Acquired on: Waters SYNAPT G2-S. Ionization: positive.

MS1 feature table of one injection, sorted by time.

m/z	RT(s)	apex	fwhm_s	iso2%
109.065	1446	3.2e2	3	-
123.056	1446	3.1e2	3	-
194.118	1447	5.3e2	2	-
247.180	1447	3.4e2	1	-
233.161	1447	5.8e2	10	-
235.169	1448	4.6e2	12	-
198.940	1449	3.9e2	5	-
166.159	1450	4.1e2	3	-
233.165	1450	3.8e2	2	-
280.191	1450	3.5e2	7	-
133.086	1451	3.7e2	5	-
149.024	1452	6.8e2	2	-
236.168	1453	7.7e2	6	-
101.008	1453	3.7e2	4	-
226.200	1453	3.2e2	4	-
329.184	1453	3.6e2	4	-
217.104	1453	4.0e2	6	-
198.940	1453	4.0e2	4	-
163.040	1454	8.6e2	2	-
101.008	1454	4.3e2	1	-
308.206	1456	3.8e2	4	-
279.088	1457	3.3e2	1	-
226.181	1457	4.2e2	4	-
247.179	1457	3.1e2	2	-
247.175	1458	3.7e2	2	-
123.080	1459	5.2e2	1	-
195.185	1460	3.4e2	8	-
177.127	1460	3.4e2	5	-
253.140	1461	3.1e2	2	-
195.187	1461	3.5e2	1	-
198.941	1461	3.8e2	1	-
247.178	1462	3.3e2	4	-
362.251	1462	3.5e2	5	-
161.096	1463	3.3e2	2	-
194.116	1463	3.6e2	4	-
308.204	1464	3.2e2	9	-
179.106	1464	3.1e2	6	-
748.391	1464	4.4e2	6	-
101.008	1465	3.8e2	3	-
406.246	1467	3.2e2	4	-
236.169	1467	5.4e2	1	-
149.059	1467	3.3e2	1	-
415.256	1468	3.4e2	2	-
121.040	1468	3.3e2	2	-
171.149	1468	5.2e2	2	-
279.094	1469	3.4e2	2	-
194.119	1469	4.8e2	3	-
110.009	1469	3.6e2	3	-
225.196	1469	3.4e2	6	-
414.762	1470	4.1e2	3	-
123.082	1470	4.7e2	1	-
233.078	1470	3.9e2	1	-
123.080	1470	4.7e2	1	-
236.168	1470	7.4e2	3	-
401.237	1471	3.3e2	2	-
235.169	1471	5.5e2	6	-
210.156	1471	3.8e2	1	-
123.081	1472	4.5e2	2	-
208.166	1474	6.2e2	2	-
173.080	1474	3.8e2	1	-
171.151	1474	3.8e2	2	-
210.152	1475	3.2e2	2	-
137.096	1477	3.3e2	4	-
236.166	1477	6.0e2	1	-
214.915	1478	3.8e2	1	-
199.181	1479	4.0e2	7	-
227.183	1481	7.8e2	7	-
110.009	1481	3.6e2	4	-
249.163	1482	3.5e2	2	-
236.172	1482	4.4e2	1	-
177.127	1482	3.4e2	3	-
101.008	1483	3.5e2	6	-
171.149	1483	5.8e2	6	-
227.185	1485	5.5e2	2	-
210.157	1485	5.9e2	7	-
194.118	1487	3.2e2	2	-
288.955	1487	4.4e2	2	-
217.107	1488	3.5e2	3	-
169.133	1488	4.1e2	2	-
104.071	1489	3.7e2	1	-
121.039	1489	3.2e2	1	-
194.154	1490	5.3e2	6	-
169.134	1490	3.4e2	2	-
198.939	1490	4.0e2	4	-
101.009	1492	4.8e2	1	-
224.966	1492	3.9e2	6	-
149.023	1494	9.6e2	7	-
125.061	1494	3.5e2	3	-
209.190	1494	3.5e2	3	-
173.079	1495	3.2e2	4	-
160.978	1495	4.1e2	3	-
169.134	1495	3.5e2	2	-
198.939	1496	4.4e2	2	-
217.105	1496	5.5e2	2	-
149.060	1497	4.3e2	1	-
160.978	1497	3.9e2	1	-
288.955	1497	8.5e2	4	-
224.966	1498	6.0e2	6	-
236.170	1498	6.0e2	1	-
307.200	1498	3.4e2	1	-
357.216	1499	3.4e2	2	-
286.237	1499	4.1e2	1	-
149.025	1500	5.5e2	1	-
125.060	1500	3.2e2	3	-
279.093	1500	5.7e2	2	-
445.289	1500	4.0e2	2	-
235.168	1500	6.0e2	2	-
181.159	1500	3.8e2	3	-
436.771	1500	6.3e2	2	-
227.183	1502	8.6e2	8	-
253.140	1502	3.2e2	2	-
249.165	1502	3.4e2	10	-
179.107	1502	3.3e2	4	-
288.954	1502	8.8e2	12	-
235.169	1503	4.9e2	2	-
161.096	1503	4.3e2	3	-
160.976	1503	4.3e2	2	-
270.962	1503	3.3e2	4	-
217.106	1505	3.2e2	1	-
101.008	1505	3.6e2	2	-
149.024	1505	8.0e2	1	-
194.156	1506	4.0e2	4	-
198.939	1506	3.5e2	7	-
160.976	1508	5.0e2	5	-
227.184	1508	8.0e2	3	-
268.966	1509	6.4e2	6	-
171.151	1509	4.4e2	4	-
125.000	1510	4.1e2	3	-
210.156	1510	4.4e2	10	-
149.023	1510	5.3e2	3	-
268.963	1510	4.9e2	2	-
217.104	1511	4.1e2	13	-
123.081	1512	6.0e2	3	-
137.096	1513	3.9e2	2	-
210.159	1513	3.3e2	2	-
208.172	1514	3.8e2	2	-
268.967	1514	7.5e2	2	-
235.169	1515	4.9e2	4	-
149.023	1516	6.4e2	3	-
161.098	1516	3.3e2	3	-
161.096	1516	4.3e2	4	-
208.171	1517	4.4e2	2	-
199.181	1518	3.4e2	3	-
279.091	1518	4.8e2	2	-
236.162	1518	3.2e2	2	-
125.060	1518	3.2e2	4	-
194.153	1519	4.9e2	3	-
169.133	1520	3.4e2	4	-
110.009	1522	3.4e2	9	-
331.209	1522	3.3e2	4	-
149.023	1522	8.0e2	4	-
209.190	1523	3.3e2	1	-
214.916	1524	4.5e2	2	-
284.964	1524	3.6e2	2	-
104.070	1524	4.7e2	1	-
161.096	1524	4.0e2	2	-
224.967	1524	3.1e2	2	-
268.965	1524	7.8e2	9	-
177.128	1525	3.4e2	4	-
235.169	1525	4.3e2	1	-
413.264	1525	3.9e2	1	-
208.169	1525	5.2e2	2	-
279.094	1526	5.1e2	3	-
194.152	1526	4.8e2	2	-
584.351	1526	3.5e2	1	-
467.300	1528	3.7e2	1	-
217.104	1528	3.9e2	4	-
194.117	1529	3.1e2	3	-
123.080	1529	5.7e2	2	-
235.168	1529	4.2e2	3	-
458.787	1529	4.1e2	3	-
236.168	1530	8.7e2	10	-
270.963	1530	7.4e2	4	-
332.213	1530	3.8e2	1	-
198.940	1531	3.5e2	2	-
173.080	1531	3.2e2	3	-
158.096	1532	4.0e2	1	-
331.211	1532	5.6e2	1	-
208.170	1533	6.5e2	7	-
104.071	1533	4.9e2	3	-
413.263	1533	4.2e2	5	-
101.008	1533	3.3e2	7	-
149.023	1533	7.3e2	7	-
235.170	1533	4.4e2	5	-
284.958	1534	6.0e2	4	-
268.966	1534	5.0e2	4	-
268.963	1535	4.0e2	3	-
133.086	1535	3.7e2	3	-
161.096	1536	4.3e2	2	-
279.093	1538	5.2e2	2	-
237.170	1538	3.3e2	2	-
270.963	1538	4.6e2	3	-
208.170	1540	6.2e2	1	-
331.208	1540	6.2e2	3	-
584.353	1540	3.2e2	1	-
195.124	1541	3.3e2	2	-
248.164	1542	5.3e2	1	-
284.959	1542	3.7e2	6	-
214.917	1542	3.5e2	2	-
413.265	1542	3.6e2	3	-
198.942	1543	4.1e2	2	-
179.106	1543	5.1e2	1	-
194.117	1543	3.6e2	1	-
68.982	1543	3.4e2	5	-
171.149	1544	5.3e2	3	-
279.095	1544	4.7e2	2	-
198.940	1544	4.4e2	3	-
331.204	1544	4.2e2	2	-
101.009	1546	3.4e2	3	-
236.171	1546	4.3e2	1	-
194.155	1546	3.2e2	2	-
248.161	1546	5.1e2	4	-
286.955	1546	3.5e2	2	-
235.169	1547	5.5e2	9	-
104.071	1549	4.3e2	3	-
119.088	1549	4.0e2	5	-
331.208	1550	3.5e2	4	-
217.104	1550	4.3e2	5	-
518.887	1550	3.2e2	1	-
177.128	1550	4.1e2	2	-
68.982	1551	4.0e2	4	-
110.009	1551	4.5e2	2	-
284.960	1551	4.1e2	3	-
198.942	1551	3.3e2	2	-
292.190	1551	3.7e2	2	-
606.369	1552	4.7e2	1	-
279.090	1553	3.7e2	2	-
173.079	1553	3.4e2	1	-
270.964	1553	3.8e2	3	-
134.117	1553	3.7e2	9	-
149.059	1554	3.1e2	2	-
295.153	1554	3.1e2	1	-
248.160	1554	4.1e2	4	-
177.128	1554	3.6e2	2	-
208.169	1555	5.7e2	4	-
489.314	1555	4.8e2	1	-
161.096	1555	3.2e2	3	-
286.957	1555	3.4e2	2	-
606.871	1556	3.6e2	3	-
133.087	1556	4.2e2	1	-
110.009	1556	4.5e2	5	-
480.799	1558	4.8e2	2	-
133.086	1558	3.6e2	4	-
606.369	1558	4.2e2	1	-
214.916	1559	3.6e2	4	-
420.236	1559	3.4e2	3	-
284.961	1559	4.0e2	5	-
104.071	1560	4.8e2	4	-
198.940	1560	4.6e2	1	-
217.103	1561	5.2e2	4	-
357.211	1561	3.1e2	1	-
169.133	1561	3.3e2	2	-
235.169	1562	5.0e2	4	-
178.158	1563	3.2e2	4	-
303.180	1563	4.7e2	3	-
628.366	1563	3.6e2	4	-
343.174	1564	5.4e2	1	-
215.127	1564	4.8e2	6	-
343.170	1564	3.4e2	1	-
233.076	1564	3.2e2	2	-
158.096	1565	3.9e2	1	-
303.178	1565	3.5e2	3	-
248.162	1566	4.7e2	5	-
284.958	1567	3.6e2	2	-
628.380	1567	4.0e2	2	-
215.127	1569	3.7e2	2	-
650.388	1569	4.8e2	1	-
194.118	1569	4.3e2	3	-
68.983	1570	3.9e2	1	-
277.038	1571	5.5e2	2	-
101.008	1571	4.4e2	2	-
161.097	1572	4.8e2	1	-
133.087	1572	4.1e2	1	-
194.118	1573	3.5e2	11	-
532.312	1573	4.6e2	1	-
279.093	1574	5.6e2	8	-
236.164	1574	5.7e2	1	-
628.377	1575	4.7e2	4	-
219.138	1575	3.8e2	4	-
286.958	1575	3.6e2	6	-
134.118	1575	3.6e2	3	-
628.879	1575	3.3e2	4	-
286.237	1575	3.1e2	3	-
672.905	1577	3.2e2	2	-
279.037	1578	6.5e2	7	-
248.161	1579	4.4e2	2	-
226.180	1579	8.6e2	6	-
198.941	1579	4.1e2	3	-
315.177	1579	4.0e2	8	-
214.917	1579	3.7e2	1	-
442.930	1579	4.0e2	1	-
295.152	1579	3.1e2	5	-
217.105	1580	4.1e2	1	-
133.086	1581	3.6e2	6	-
422.914	1581	3.2e2	1	-
327.202	1581	3.2e2	2	-
193.986	1581	3.2e2	4	-
174.961	1581	3.9e2	2	-
650.384	1581	3.6e2	4	-
149.023	1582	7.2e2	5	-
279.039	1582	6.1e2	1	-
248.161	1582	4.2e2	1	-
191.988	1582	9.6e2	5	-
511.323	1582	5.3e2	3	-
173.079	1582	4.1e2	1	-
177.128	1582	4.1e2	3	-
217.103	1583	4.1e2	2	-
628.382	1583	3.9e2	1	-
217.106	1584	5.0e2	4	-
101.009	1584	3.6e2	2	-
134.118	1584	3.5e2	1	-
279.037	1584	6.0e2	2	-
437.253	1584	5.0e2	4	-
422.577	1584	4.6e2	2	-
672.898	1584	3.3e2	3	-
219.137	1585	4.1e2	2	-
535.645	1586	4.8e2	2	-
315.177	1586	3.8e2	1	-
159.116	1586	3.4e2	1	-
235.170	1586	5.7e2	6	-
89.060	1586	3.9e2	4	-
279.034	1586	4.9e2	2	-
299.022	1587	8.7e2	19	-
541.651	1587	3.8e2	1	-
301.020	1587	3.3e2	5	-
650.390	1587	9.0e2	4	-
672.403	1587	9.8e2	3	-
532.316	1588	3.4e2	3	-
672.411	1589	6.3e2	1	-
422.577	1589	5.2e2	2	-
642.384	1589	4.5e2	1	-
235.166	1589	4.1e2	3	-
521.301	1589	3.4e2	2	-
213.168	1589	3.2e2	6	-
457.608	1589	4.5e2	3	-
451.931	1589	3.9e2	1	-
515.288	1589	4.0e2	2	-
650.383	1591	7.6e2	2	-
166.159	1591	6.2e2	4	-
226.178	1591	4.9e2	3	-
279.040	1591	3.2e2	7	-
650.400	1592	6.7e2	5	-
457.600	1592	3.2e2	3	-
463.280	1592	3.9e2	1	-
169.086	1592	3.1e2	4	-
429.236	1592	6.7e2	4	-
650.893	1592	8.8e2	3	-
448.603	1592	3.2e2	5	-
641.876	1593	5.9e2	2	-
219.138	1593	3.4e2	2	-
651.393	1593	5.0e2	1	-
672.905	1593	4.5e2	3	-
428.255	1594	4.2e2	4	-
457.602	1594	3.9e2	2	-
694.912	1594	3.6e2	3	-
641.869	1594	3.4e2	3	-
235.168	1594	4.7e2	2	-
101.009	1594	4.3e2	2	-
234.147	1594	7.0e2	2	-
628.377	1594	4.6e2	2	-
515.292	1594	3.8e2	1	-
422.580	1595	8.1e2	1	-
650.885	1595	6.6e2	2	-
521.303	1595	5.8e2	1	-
284.962	1595	3.6e2	2	-
177.113	1595	3.5e2	3	-
457.942	1595	4.3e2	1	-
177.128	1595	4.0e2	3	-
434.264	1595	3.3e2	1	-
526.642	1595	3.2e2	1	-
355.200	1596	6.0e2	4	-
119.086	1596	3.6e2	1	-
463.279	1596	4.4e2	4	-
471.266	1596	3.1e2	4	-
642.377	1596	5.2e2	1	-
217.105	1596	4.4e2	2	-
448.610	1596	4.5e2	1	-
149.023	1596	6.4e2	11	-
137.096	1596	3.5e2	5	-
547.322	1597	3.3e2	3	-
457.601	1597	5.4e2	3	-
104.071	1597	4.5e2	3	-
535.643	1597	4.1e2	1	-
194.116	1597	3.7e2	7	-
208.169	1597	4.8e2	5	-
457.936	1598	3.7e2	3	-
422.912	1598	4.0e2	2	-
279.094	1599	5.7e2	3	-
452.261	1599	5.7e2	2	-
235.170	1599	3.7e2	2	-
650.399	1599	7.2e2	1	-
628.881	1599	4.1e2	10	-
68.982	1599	4.7e2	2	-
355.201	1600	4.5e2	1	-
89.060	1600	4.0e2	1	-
452.268	1600	7.8e2	1	-
541.315	1600	3.7e2	1	-
463.280	1600	4.6e2	2	-
173.079	1600	4.2e2	1	-
451.929	1601	6.3e2	3	-
